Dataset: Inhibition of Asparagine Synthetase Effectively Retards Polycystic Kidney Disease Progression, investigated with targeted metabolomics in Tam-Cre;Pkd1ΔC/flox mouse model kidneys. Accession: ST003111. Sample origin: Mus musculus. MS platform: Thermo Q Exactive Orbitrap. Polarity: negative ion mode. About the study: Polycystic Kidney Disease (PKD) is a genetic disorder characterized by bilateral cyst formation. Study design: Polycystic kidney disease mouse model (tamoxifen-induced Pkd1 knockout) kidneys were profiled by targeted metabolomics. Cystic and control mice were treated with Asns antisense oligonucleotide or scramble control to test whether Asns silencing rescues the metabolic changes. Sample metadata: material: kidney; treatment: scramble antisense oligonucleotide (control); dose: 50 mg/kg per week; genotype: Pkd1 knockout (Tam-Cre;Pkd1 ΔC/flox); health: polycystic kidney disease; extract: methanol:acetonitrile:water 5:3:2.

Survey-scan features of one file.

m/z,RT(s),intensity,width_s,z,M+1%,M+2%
114.934,278,1.4e5,2,-,-,-
75.009,278,3.2e5,2,-,-,-
99.020,278,1.6e5,2,-,-,-
103.004,278,1.1e5,19,-,-,-
127.001,279,2.5e5,2,-,-,-
97.041,279,2.1e5,2,-,-,-
89.024,279,1.8e5,3,-,-,-
109.041,279,1.6e5,3,-,-,-
117.929,279,3.0e5,2,-,-,-
132.923,280,1.8e5,2,-,-,-
80.917,280,4.2e5,3,-,-,-
89.024,280,1.8e5,3,-,-,-
99.020,280,1.6e5,3,-,-,-
103.004,280,1.2e5,3,-,-,-
126.965,280,4.7e5,3,-,-,-
75.009,280,3.5e5,5,-,-,-
115.051,280,3.1e5,36,-,-,-
127.001,281,2.5e5,5,-,-,-
114.934,281,1.4e5,3,-,-,-
195.906,281,2.3e5,5,-,-,-
109.041,281,1.6e5,2,-,-,-
86.025,282,1.6e5,1,-,-,-
80.917,283,4.0e5,2,-,-,-
74.025,283,3.2e5,4,-,-,-
98.025,283,3.1e5,6,-,-,-
132.923,283,1.7e5,3,-,-,-
103.004,283,1.3e5,4,-,-,-
112.986,283,9.9e4,15,-,-,-
121.030,283,8.8e4,2,-,-,-
97.041,284,2.0e5,2,-,-,-
114.934,284,1.3e5,4,-,-,-
115.040,284,9.5e4,4,-,-,-
99.020,284,1.5e5,2,-,-,-
89.024,285,1.8e5,1,-,-,-
121.030,285,8.7e4,3,-,-,-
75.009,285,3.6e5,5,-,-,-
98.025,285,3.1e5,4,-,-,-
97.041,285,2.0e5,3,-,-,-
86.025,285,1.9e5,3,-,-,-
109.041,285,1.6e5,3,-,-,-
69.009,285,1.3e5,8,-,-,-
159.894,285,6.8e4,3,-,-,-
127.001,286,2.6e5,4,-,-,-
117.929,286,2.8e5,2,-,-,-
115.051,286,3.1e5,6,-,-,-
141.017,287,5.1e5,4,-,-,-
126.965,287,4.6e5,5,-,-,-
80.917,287,4.4e5,5,-,-,-
74.025,287,3.5e5,5,-,-,-
132.924,287,1.7e5,2,-,-,-
89.024,288,1.9e5,5,1,5,-
85.004,288,1.5e5,10,-,-,-
117.929,288,2.6e5,2,-,-,-
103.004,288,1.2e5,2,-,-,-
195.906,288,2.3e5,4,-,-,-
141.017,288,4.9e5,2,-,-,-
121.030,288,8.8e4,4,-,-,-
127.001,289,2.3e5,1,-,-,-
86.025,289,1.9e5,6,-,-,-
132.923,289,1.6e5,3,-,-,-
109.041,289,1.5e5,3,-,-,-
106.041,289,1.3e5,5,-,-,-
80.917,289,4.3e5,2,-,-,-
74.025,289,3.0e5,2,-,-,-
97.041,289,1.9e5,6,-,-,-
103.004,289,1.5e5,2,-,-,-
126.965,290,4.9e5,2,-,-,-
89.024,290,1.7e5,3,-,-,-
114.934,290,1.2e5,1,-,-,-
117.929,291,2.8e5,4,-,-,-
85.004,291,1.7e5,3,-,-,-
109.041,291,1.4e5,4,-,-,-
103.004,291,1.3e5,2,-,-,-
99.020,292,1.4e5,1,-,-,-
75.009,293,3.5e5,5,-,-,-
114.934,293,1.2e5,2,-,-,-
126.965,294,4.8e5,3,-,-,-
115.051,294,3.2e5,6,-,-,-
117.929,294,2.7e5,5,-,-,-
121.030,294,9.7e4,3,-,-,-
195.906,294,2.1e5,9,-,-,-
127.001,295,2.5e5,7,-,-,-
132.923,295,1.8e5,3,-,-,-
103.004,295,1.4e5,3,-,-,-
115.040,295,1.0e5,15,1,7,-
80.917,295,4.4e5,5,-,-,-
75.009,295,3.7e5,3,-,-,-
98.025,296,3.1e5,2,-,-,-
121.030,296,8.5e4,2,-,-,-
126.965,296,4.9e5,3,-,-,-
74.025,296,3.3e5,4,-,-,-
89.024,297,1.8e5,6,-,-,-
106.041,297,1.2e5,7,-,-,-
112.986,297,9.5e4,4,-,-,-
121.030,297,8.6e4,3,-,-,-
99.020,298,1.6e5,7,-,-,-
98.025,298,3.0e5,2,-,-,-
132.923,298,1.7e5,3,-,-,-
103.004,298,1.4e5,4,-,-,-
74.025,298,3.2e5,2,-,-,-
80.917,299,4.2e5,3,-,-,-
72.993,299,9.6e4,29,-,-,-
132.923,300,1.5e5,1,-,-,-
